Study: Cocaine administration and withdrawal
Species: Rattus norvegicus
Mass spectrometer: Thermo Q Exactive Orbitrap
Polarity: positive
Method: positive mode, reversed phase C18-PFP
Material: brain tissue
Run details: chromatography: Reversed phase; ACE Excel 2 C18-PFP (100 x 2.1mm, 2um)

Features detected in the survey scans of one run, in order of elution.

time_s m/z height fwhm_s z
170 759.6 4.4e4 3 -
170 742.2 4.3e4 2 -
170 792.1 4.2e4 6 -
170 512.9 4.2e4 2 -
170 761.0 4.1e4 6 -
170 461.8 3.6e4 3 -
170 858.1 3.1e4 5 -
171 751.7 1.4e5 2 -
171 509.4 1.1e5 2 -
171 399.2 1.0e5 2 1
171 852.5 8.0e4 4 -
171 593.0 7.5e4 2 -
171 770.8 6.8e4 2 -
171 682.3 5.9e4 3 -
171 775.0 5.9e4 2 -
171 476.2 5.1e4 2 -
171 950.6 5.0e4 3 -
171 806.0 4.8e4 3 -
171 770.4 4.3e4 6 -
171 276.2 4.1e4 2 -
171 484.8 3.6e4 3 -
171 660.6 3.2e4 2 -
171 709.2 3.0e4 5 -
171 532.5 6.6e4 5 -
171 775.2 6.1e4 7 1
171 475.3 4.7e4 3 -
171 408.2 4.5e4 3 -
171 772.1 4.0e4 2 -
171 436.8 3.9e4 3 -
171 958.9 3.5e4 4 -
171 738.3 3.4e4 5 -
171 774.5 3.3e4 6 -
171 813.8 3.1e4 3 -
172 573.9 9.6e4 1 -
172 682.7 6.0e4 4 -
172 845.9 5.9e4 5 -
172 538.4 5.9e4 4 -
172 852.9 5.8e4 3 1
172 622.4 5.3e4 4 -
172 437.8 4.2e4 2 -
172 761.5 3.4e4 4 -
172 906.2 3.2e4 4 -
172 445.2 1.5e5 2 1
172 846.4 1.1e5 3 -
172 829.7 9.8e4 3 -
172 615.3 9.2e4 3 -
172 201.1 8.5e4 2 -
172 835.7 6.1e4 2 -
172 281.3 3.1e4 2 -
172 728.8 8.9e4 3 -
172 891.3 7.7e4 3 -
172 667.9 6.3e4 4 -
172 796.7 6.2e4 6 1
172 314.2 4.9e4 2 -
172 868.1 4.9e4 7 -
172 829.4 4.8e4 3 -
172 658.3 4.3e4 2 -
172 646.2 3.7e4 8 -
173 760.2 1.3e5 3 -
173 888.4 1.1e5 5 -
173 728.5 9.3e4 4 -
173 594.9 8.6e4 2 -
173 651.1 8.2e4 2 -
173 605.9 5.7e4 7 -
173 670.6 5.1e4 4 -
173 638.0 4.8e4 3 -
173 997.3 4.7e4 4 -
173 706.5 4.3e4 2 -
173 714.6 3.4e4 2 -
173 473.5 3.1e4 3 -
173 397.0 3.0e4 3 -
173 474.1 1.2e5 3 -
173 806.5 5.6e4 5 -
173 456.8 5.1e4 3 -
173 983.7 4.6e4 6 -
173 681.4 4.4e4 4 -
173 636.9 3.4e4 5 -
173 518.8 3.2e4 4 -
173 113.2 3.2e4 96 -
173 692.7 3.2e4 5 -
174 468.6 1.4e5 2 -
174 500.7 8.6e4 2 -
174 833.9 5.6e4 4 -
174 678.1 4.7e4 3 -
174 661.6 4.7e4 4 -
174 697.2 4.3e4 8 -
174 647.3 3.2e4 4 -
174 535.0 3.0e4 5 -
174 635.6 1.2e5 2 -
174 695.5 6.7e4 2 -
174 823.1 6.4e4 4 -
174 645.5 5.4e4 3 -
174 937.1 4.6e4 3 -
174 735.0 4.5e4 5 -
174 594.5 4.1e4 2 -
174 756.7 3.8e4 4 -
174 834.5 6.2e4 5 -
174 824.6 5.7e4 3 1
174 617.4 5.7e4 5 -
174 867.1 5.6e4 2 -
